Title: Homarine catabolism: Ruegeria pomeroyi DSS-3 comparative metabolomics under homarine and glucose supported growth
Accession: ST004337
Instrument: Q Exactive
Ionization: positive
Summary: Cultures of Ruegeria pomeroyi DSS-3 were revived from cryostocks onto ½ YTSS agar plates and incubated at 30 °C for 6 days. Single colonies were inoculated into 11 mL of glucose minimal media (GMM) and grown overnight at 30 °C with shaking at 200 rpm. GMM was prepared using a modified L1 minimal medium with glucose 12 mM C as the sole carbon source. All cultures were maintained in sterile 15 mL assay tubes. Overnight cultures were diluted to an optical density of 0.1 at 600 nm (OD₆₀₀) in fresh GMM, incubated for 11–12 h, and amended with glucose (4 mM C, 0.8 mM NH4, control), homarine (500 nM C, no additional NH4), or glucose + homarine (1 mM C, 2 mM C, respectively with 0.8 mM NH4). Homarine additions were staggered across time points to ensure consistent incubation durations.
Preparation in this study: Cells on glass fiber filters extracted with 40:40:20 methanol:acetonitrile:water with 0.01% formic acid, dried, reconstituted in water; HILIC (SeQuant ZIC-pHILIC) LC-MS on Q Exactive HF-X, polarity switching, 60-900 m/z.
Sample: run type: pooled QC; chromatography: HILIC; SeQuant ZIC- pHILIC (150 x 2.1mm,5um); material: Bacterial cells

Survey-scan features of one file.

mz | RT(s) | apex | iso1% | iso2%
139.0303 | 447 | 3.0e5 | - | -
112.0509 | 448 | 2.6e5 | - | -
106.0866 | 449 | 1.5e5 | - | -
87.0940 | 450 | 2.7e5 | - | -
133.0990 | 451 | 7.5e5 | 7 | -
141.1134 | 451 | 2.4e5 | - | -
123.0999 | 451 | 2.0e5 | - | -
88.0762 | 453 | 1.7e5 | - | -
123.0969 | 454 | 2.0e5 | - | -
64.0165 | 454 | 1.6e5 | - | -
250.0509 | 454 | 1.5e5 | - | -
234.0770 | 455 | 7.6e5 | - | -
172.1161 | 457 | 1.6e5 | - | -
181.0113 | 458 | 3.0e7 | 3 | -
180.0081 | 458 | 5.2e5 | - | -
144.9821 | 459 | 6.1e5 | 7 | 45
171.1128 | 463 | 1.6e6 | - | -
190.1074 | 463 | 1.1e6 | - | -
95.0245 | 465 | 1.5e5 | - | -
124.1002 | 467 | 2.0e7 | - | -
119.0898 | 467 | 2.7e5 | 10 | -
123.1032 | 467 | 1.8e5 | - | -
123.0969 | 467 | 5.1e5 | - | -
182.1531 | 467 | 1.5e5 | - | -
139.0502 | 469 | 1.6e5 | - | -
118.0865 | 470 | 5.0e6 | - | -
118.1228 | 471 | 7.9e5 | 7 | -
137.0458 | 476 | 2.8e5 | - | -
118.0654 | 481 | 3.7e5 | - | -
98.0717 | 486 | 2.6e5 | - | -
139.1427 | 487 | 2.6e5 | - | -
124.8974 | 489 | 1.6e5 | - | -
126.8954 | 489 | 1.5e5 | - | -
73.0767 | 493 | 8.1e5 | - | -
98.0717 | 493 | 7.3e5 | - | -
101.0713 | 493 | 7.0e5 | - | -
97.0764 | 493 | 2.8e5 | - | -
112.0872 | 493 | 2.6e5 | - | -
140.0818 | 493 | 1.8e5 | - | -
110.0716 | 493 | 1.7e5 | - | -
75.0560 | 493 | 1.6e5 | - | -
122.0714 | 493 | 1.5e5 | - | -
102.0666 | 493 | 1.4e5 | - | -
87.0922 | 493 | 1.4e5 | - | -
134.0812 | 500 | 1.8e5 | 8 | 8
234.0770 | 505 | 7.6e5 | 7 | 6
62.0608 | 505 | 3.0e5 | - | -
104.0710 | 509 | 5.2e6 | 5 | -
86.0606 | 509 | 4.1e5 | - | -
244.0928 | 509 | 1.4e5 | 17 | -
112.0508 | 510 | 2.7e5 | 6 | -
72.0815 | 512 | 1.6e5 | - | -
194.1176 | 514 | 5.9e5 | 13 | -
80.9485 | 515 | 1.7e5 | - | -
295.1287 | 521 | 2.8e5 | 15 | -
177.0360 | 522 | 1.4e6 | 5 | -
193.0100 | 522 | 3.0e5 | 5 | -
138.0549 | 523 | 2.1e5 | 9 | -
61.0404 | 524 | 2.6e5 | - | -
152.0567 | 526 | 3.0e5 | - | -
155.0540 | 527 | 1.4e7 | 4 | -
154.0570 | 527 | 2.7e5 | - | -
156.0514 | 527 | 1.6e5 | - | -
126.1366 | 528 | 7.3e5 | 6 | 3
118.0654 | 528 | 4.3e5 | - | -
194.0846 | 528 | 3.4e5 | - | -
80.1316 | 528 | 2.6e5 | - | -
261.1444 | 531 | 7.6e5 | 13 | -
118.0654 | 532 | 4.2e5 | - | -
338.3415 | 533 | 4.3e5 | - | -
212.0950 | 534 | 6.6e6 | - | -
215.0815 | 541 | 1.9e5 | - | -
122.0813 | 544 | 6.7e5 | 4 | -
130.1591 | 545 | 8.1e5 | 9 | -
118.0654 | 546 | 3.9e5 | - | -
143.0815 | 553 | 4.1e5 | 8 | -
182.0811 | 554 | 1.5e5 | - | -
551.0616 | 555 | 2.1e5 | - | -
123.1147 | 556 | 9.2e5 | - | -
60.0451 | 556 | 5.9e5 | - | -
60.0645 | 556 | 4.6e5 | - | -
340.0471 | 556 | 4.1e5 | - | -
553.0586 | 557 | 3.2e5 | - | -
716.0616 | 558 | 2.6e5 | - | -
554.0570 | 559 | 3.1e5 | - | -
60.0582 | 559 | 1.5e5 | - | -
503.0508 | 559 | 1.4e5 | - | -
446.0536 | 560 | 4.2e5 | - | -
115.0868 | 560 | 3.7e5 | - | -
448.0506 | 560 | 2.8e5 | 12 | 38
721.0549 | 560 | 2.7e5 | - | -
336.0530 | 560 | 2.7e5 | - | -
605.0630 | 560 | 1.6e5 | 56 | 99
713.0667 | 561 | 4.1e6 | - | -
711.0698 | 561 | 3.3e6 | 11 | -
715.0638 | 561 | 3.2e6 | - | -
444.0565 | 561 | 3.6e5 | 25 | -
552.0601 | 561 | 3.2e5 | - | -
177.0434 | 561 | 3.1e5 | - | -
179.0405 | 561 | 3.0e5 | - | -
710.0706 | 561 | 1.6e5 | - | -
719.0579 | 562 | 7.9e5 | - | -
338.0500 | 562 | 5.3e5 | - | -
499.0568 | 562 | 3.6e5 | - | -
497.0597 | 562 | 2.8e5 | - | -
501.0539 | 562 | 2.7e5 | 10 | -
342.0442 | 562 | 1.9e5 | - | -
285.0468 | 562 | 1.7e5 | - | -
442.0595 | 562 | 1.3e5 | - | -
158.1176 | 563 | 3.2e6 | 8 | -
116.0708 | 563 | 1.4e6 | 6 | 30
70.0658 | 563 | 1.8e5 | - | -
555.0557 | 563 | 1.8e5 | - | -
393.0501 | 564 | 1.7e5 | - | -
717.0608 | 565 | 1.8e6 | 8 | -
122.1084 | 565 | 6.0e5 | - | -
707.0758 | 565 | 4.6e5 | 8 | -
714.0644 | 565 | 4.0e5 | - | -
121.1022 | 565 | 1.4e5 | - | -
161.0920 | 566 | 3.0e7 | 6 | 1
144.0655 | 566 | 8.7e6 | 6 | 1
123.1147 | 566 | 2.7e6 | 5 | -
709.0728 | 566 | 1.7e6 | - | -
115.0869 | 566 | 7.7e5 | 5 | -
84.0450 | 566 | 6.6e5 | 6 | -
213.0985 | 566 | 4.9e5 | - | -
194.1176 | 566 | 3.2e5 | 17 | -
77.1097 | 566 | 2.0e5 | - | -
130.0500 | 567 | 9.2e5 | 5 | -
162.0896 | 567 | 2.3e5 | - | -
391.0532 | 567 | 1.6e5 | - | -
60.0582 | 567 | 1.4e5 | - | -
205.1182 | 567 | 1.4e5 | - | -
60.0452 | 568 | 6.2e5 | - | -
118.0654 | 568 | 4.7e5 | - | -
279.1008 | 568 | 1.3e5 | - | -
80.9485 | 578 | 2.4e5 | - | -
104.0710 | 582 | 4.8e6 | - | -
86.0606 | 583 | 3.8e5 | 6 | -
247.1288 | 584 | 1.3e6 | 12 | -
105.0743 | 585 | 2.2e5 | - | -
101.0714 | 587 | 7.4e5 | - | -
98.0718 | 587 | 7.1e5 | - | -
73.0767 | 587 | 6.3e5 | - | -
112.0873 | 587 | 3.0e5 | - | -
140.0819 | 587 | 2.7e5 | - | -
102.0666 | 587 | 2.0e5 | - | -
122.0715 | 587 | 1.7e5 | - | -
110.0716 | 587 | 1.6e5 | - | -
124.0871 | 587 | 1.5e5 | - | -
84.0563 | 587 | 1.5e5 | - | -
89.0715 | 587 | 1.4e5 | - | -
162.0760 | 591 | 4.8e6 | 6 | 1
98.0605 | 591 | 4.3e5 | 5 | -
247.0577 | 591 | 2.0e5 | 6 | -
234.0770 | 596 | 6.4e5 | 8 | -
256.0815 | 596 | 1.4e5 | 15 | -
203.0526 | 598 | 1.5e5 | 10 | -
118.0654 | 599 | 3.8e5 | - | -
143.0815 | 602 | 2.6e6 | 6 | 1
101.0714 | 605 | 1.3e6 | - | -
73.0767 | 605 | 1.1e6 | - | -
98.0717 | 605 | 9.6e5 | - | -
87.0923 | 605 | 6.4e5 | - | -
97.0765 | 605 | 5.3e5 | 7 | -
112.0872 | 605 | 3.5e5 | - | -
141.1135 | 605 | 3.1e5 | - | -
102.0666 | 605 | 2.7e5 | - | -
75.0560 | 605 | 2.7e5 | - | -
89.0715 | 605 | 2.3e5 | - | -
140.0819 | 605 | 2.2e5 | - | -
85.0766 | 605 | 2.1e5 | - | -
103.0870 | 605 | 1.7e5 | - | -
69.0454 | 605 | 1.7e5 | - | -
117.0661 | 605 | 1.7e5 | - | -
87.0559 | 605 | 1.7e5 | - | -
110.0716 | 605 | 1.7e5 | - | -
124.0871 | 605 | 1.4e5 | - | -
118.0654 | 610 | 3.8e5 | - | -
130.0472 | 612 | 5.2e5 | 3 | 5
174.0110 | 612 | 1.4e5 | - | -
118.0654 | 615 | 3.9e5 | - | -
120.0657 | 617 | 4.2e5 | 4 | -
102.1282 | 617 | 3.8e5 | 8 | -
158.1176 | 620 | 3.6e5 | 8 | -
191.1026 | 626 | 3.1e5 | - | -
158.1540 | 626 | 1.6e5 | - | -
64.0165 | 635 | 2.4e5 | - | -
128.9536 | 640 | 1.8e5 | - | -
118.0654 | 647 | 3.9e5 | - | -
129.0660 | 649 | 7.5e5 | 5 | -
290.1345 | 651 | 3.2e5 | 13 | -
203.0526 | 652 | 1.4e5 | - | -
60.0582 | 660 | 1.6e5 | - | -
90.0555 | 661 | 7.2e5 | 4 | -
93.0743 | 663 | 2.4e6 | 3 | -
118.0654 | 665 | 4.3e5 | - | -
60.0582 | 666 | 2.0e5 | - | -
147.0764 | 667 | 3.5e7 | 6 | 1
130.0500 | 667 | 2.0e7 | 6 | 1
